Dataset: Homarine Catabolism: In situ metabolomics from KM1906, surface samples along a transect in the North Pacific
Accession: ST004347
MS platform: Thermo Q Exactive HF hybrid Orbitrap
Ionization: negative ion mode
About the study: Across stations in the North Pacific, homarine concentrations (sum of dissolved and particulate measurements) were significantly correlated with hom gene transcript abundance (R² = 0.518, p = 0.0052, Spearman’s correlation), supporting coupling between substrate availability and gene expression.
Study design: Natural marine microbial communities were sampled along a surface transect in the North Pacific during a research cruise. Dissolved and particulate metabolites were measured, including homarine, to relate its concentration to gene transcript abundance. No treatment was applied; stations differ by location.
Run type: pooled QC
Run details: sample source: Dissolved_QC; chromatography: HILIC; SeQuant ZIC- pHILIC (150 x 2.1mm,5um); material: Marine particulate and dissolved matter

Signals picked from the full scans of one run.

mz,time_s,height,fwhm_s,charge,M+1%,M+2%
212.075,4,7.2e8,4,1,10,5
210.059,4,8.9e7,3,1,10,-
226.054,4,1.1e7,4,-,-,-
141.001,4,8.2e6,4,-,-,-
184.007,4,3.9e6,4,-,-,-
228.070,4,3.0e6,4,-,-,-
208.044,4,1.0e6,4,-,-,-
211.277,4,8.9e5,5,-,-,-
212.877,4,7.7e5,5,-,-,-
148.112,4,6.0e5,4,-,-,-
92.049,4,5.0e5,14,-,-,-
224.038,4,4.2e5,4,-,-,-
135.035,4,3.0e5,7,-,-,-
61.987,5,6.0e7,3,-,-,-
283.265,5,1.2e7,4,-,-,-
85.998,5,1.1e7,4,-,-,-
255.233,5,1.0e7,4,-,-,-
116.928,5,4.6e6,4,-,-,-
96.959,5,3.5e6,4,-,-,-
112.985,5,3.3e6,4,-,-,-
107.035,5,1.2e6,6,-,-,-
75.008,5,8.3e5,313,-,-,-
68.995,5,8.2e5,6,-,-,-
158.008,5,6.0e5,24,-,-,-
98.024,5,5.6e5,5,-,-,-
94.992,6,1.0e6,4,-,-,-
146.965,7,1.6e6,6,-,-,-
162.959,7,4.1e5,4,-,-,-
228.932,7,3.4e5,4,-,-,-
188.939,7,3.2e5,4,-,-,-
122.967,7,2.7e5,5,-,-,-
80.964,8,1.7e6,6,-,-,-
157.015,8,7.4e5,35,-,-,-
61.018,8,2.8e5,4,-,-,-
61.017,9,9.2e5,5,-,-,-
83.024,16,4.0e5,16,-,-,-
61.001,17,2.7e5,5,-,-,-
61.017,18,4.2e5,9,-,-,-
107.035,20,3.6e5,7,-,-,-
106.040,30,2.1e6,6,-,-,-
83.024,30,5.3e5,13,-,-,-
107.035,31,4.9e5,7,-,-,-
132.056,31,3.3e5,8,-,-,-
61.001,33,3.8e5,31,-,-,-
61.017,41,5.5e5,4,-,-,-
211.912,42,4.1e5,6,-,-,-
61.017,43,3.2e5,5,-,-,-
106.040,46,2.7e6,4,-,-,-
107.035,46,5.5e5,4,-,-,-
132.056,46,3.9e5,5,-,-,-
61.017,57,4.9e5,7,-,-,-
106.040,59,3.0e6,4,1,5,-
107.035,59,6.5e5,4,-,-,-
109.040,59,3.9e5,14,-,-,-
132.056,59,3.5e5,9,-,-,-
91.029,59,3.4e5,4,-,-,-
61.987,63,2.5e6,15,-,-,-
61.987,69,2.4e6,12,-,-,-
80.964,70,7.8e5,43,-,-,-
172.957,76,8.0e5,105,-,-,-
61.987,78,2.1e6,4,-,-,-
298.943,86,2.8e6,7,1,5,4
61.995,95,1.1e7,1315,-,-,-
61.987,95,2.4e6,16,-,-,-
61.017,95,5.6e5,9,-,-,-
154.947,95,3.5e5,98,-,-,-
212.240,96,7.6e5,9,-,-,-
61.001,96,4.4e5,70,-,-,-
293.176,96,4.3e5,10,-,-,-
255.026,96,3.2e5,4,-,-,-
199.170,97,9.7e5,7,-,-,-
106.040,97,9.1e5,4,-,-,-
61.017,97,8.2e5,9,-,-,-
212.075,98,6.3e8,11,1,10,5
61.987,98,2.8e6,5,-,-,-
141.000,98,1.4e6,12,-,-,-
210.059,98,7.5e5,18,-,-,-
148.112,98,6.9e5,9,-,-,-
211.277,98,5.7e5,10,-,-,-
212.877,98,4.9e5,11,-,-,-
135.035,98,3.2e5,11,-,-,-
146.097,98,3.1e5,8,-,-,-
80.964,99,1.2e6,34,-,-,-
185.154,99,6.4e5,9,-,-,-
61.001,99,4.9e5,8,-,-,-
92.049,99,3.1e5,20,-,-,-
212.234,100,1.1e6,9,-,-,-
227.094,100,3.8e5,9,-,-,-
211.913,100,1.6e6,9,-,-,-
198.059,100,5.0e5,6,-,-,-
171.138,101,3.7e6,7,1,13,-
106.040,102,1.4e6,4,-,-,-
165.040,102,1.3e6,7,-,-,-
107.035,102,3.3e5,9,-,-,-
109.040,102,3.0e5,4,-,-,-
132.056,102,2.9e5,6,-,-,-
228.070,104,3.0e6,10,1,11,-
157.123,105,9.8e6,7,1,10,-
227.038,105,1.8e6,6,1,12,-
106.040,107,2.0e6,4,-,-,-
83.024,107,4.9e5,4,-,-,-
61.998,107,2.8e5,111,-,-,-
61.987,109,2.9e6,12,-,-,-
213.023,109,4.4e5,7,-,-,-
183.004,109,3.4e5,6,-,-,-
143.107,111,6.9e6,6,1,9,-
182.155,111,1.3e6,10,-,-,-
210.041,111,1.3e6,6,1,12,-
214.081,112,6.5e5,7,-,-,-
241.018,112,5.3e5,6,-,-,-
61.018,113,3.8e5,9,-,-,-
215.002,114,3.5e5,7,-,-,-
61.017,115,7.6e5,6,-,-,-
117.091,116,4.9e5,9,-,-,-
181.991,118,1.7e6,6,1,8,-
148.070,119,3.2e5,7,-,-,-
232.968,120,6.4e5,5,-,-,-
107.035,120,3.3e5,13,-,-,-
129.091,121,3.0e6,6,1,7,-
149.076,121,5.9e5,6,-,-,-
188.035,124,1.0e6,6,1,17,-
243.033,125,3.6e5,6,-,-,-
184.007,126,4.0e5,6,-,-,-
171.102,127,5.0e5,15,-,-,-
215.002,127,3.4e5,6,-,-,-
61.018,128,5.1e5,12,-,-,-
421.004,128,3.9e5,6,-,-,-
199.007,129,6.0e7,5,1,9,4
399.022,129,6.1e5,5,-,-,-
211.912,129,4.2e5,8,-,-,-
93.033,130,4.9e5,7,-,-,-
372.973,130,4.5e5,7,-,-,-
166.014,130,3.2e5,6,-,-,-
165.055,131,5.1e6,5,1,9,-
137.024,131,6.1e5,5,-,-,-
151.092,131,4.3e5,7,-,-,-
137.076,132,3.5e5,5,-,-,-
115.075,133,1.1e7,5,1,7,-
91.021,133,5.5e6,5,-,-,-
183.102,133,1.9e6,5,1,12,-
171.012,133,7.0e5,4,-,-,-
74.990,133,4.7e5,5,-,-,-
61.987,133,1.9e6,4,-,-,-
137.076,133,1.7e6,4,1,8,-
92.021,133,3.0e5,5,-,-,-
184.991,134,1.6e7,4,1,7,5
157.086,134,9.1e5,4,-,-,-
173.118,134,6.2e5,4,-,-,-
121.029,134,5.2e5,8,-,-,-
226.010,134,4.1e5,4,-,-,-
92.049,134,3.7e5,6,-,-,-
159.102,134,3.5e5,5,-,-,-
131.070,134,3.4e5,4,-,-,-
221.956,134,3.4e5,4,-,-,-
135.044,135,6.1e6,4,1,8,-
172.040,135,1.7e6,4,-,-,-
106.040,135,1.6e6,6,-,-,-
169.086,135,9.1e5,4,-,-,-
237.124,135,8.0e5,6,-,-,-
143.071,135,7.3e5,4,-,-,-
167.087,135,7.0e5,6,-,-,-
173.081,135,4.5e5,4,-,-,-
101.060,136,7.5e5,4,-,-,-
172.957,141,1.1e6,161,-,-,-
154.947,142,4.1e5,161,-,-,-
106.040,144,2.6e6,5,1,6,-
138.019,144,1.2e6,22,1,7,-
83.024,144,7.7e5,7,-,-,-
109.040,144,6.4e5,7,-,-,-
107.035,144,6.0e5,6,-,-,-
91.029,144,4.8e5,5,-,-,-
94.029,144,4.2e5,28,-,-,-
132.056,144,3.2e5,7,-,-,-
65.013,144,3.1e5,5,-,-,-
214.082,146,5.8e5,5,-,-,-
144.045,148,4.1e5,6,-,-,-
61.987,149,2.0e6,16,-,-,-
116.928,150,7.0e5,23,-,-,-
106.040,152,2.6e6,4,-,-,-
107.035,152,6.2e5,4,-,-,-
132.056,152,4.7e5,4,-,-,-
114.935,152,4.0e5,7,-,-,-
91.029,152,2.8e5,4,-,-,-
337.907,153,4.1e5,13,-,-,-
144.045,154,7.8e5,15,-,-,-
61.987,156,2.1e6,9,-,-,-
156.996,157,1.3e6,18,1,9,5
83.024,158,5.4e5,6,-,-,-
107.035,160,4.5e5,4,-,-,-
121.029,163,1.2e6,40,-,-,-
96.976,163,3.4e5,127,-,-,-
61.987,171,2.3e6,9,-,-,-
83.024,171,4.8e5,6,-,-,-
80.964,175,1.5e6,29,-,-,-
129.060,179,4.4e6,22,-,-,-
139.965,179,8.4e5,10,-,-,-
61.987,183,2.2e6,10,-,-,-
61.017,183,6.1e5,6,-,-,-
211.912,183,5.8e5,5,-,-,-
61.018,183,3.9e5,10,-,-,-
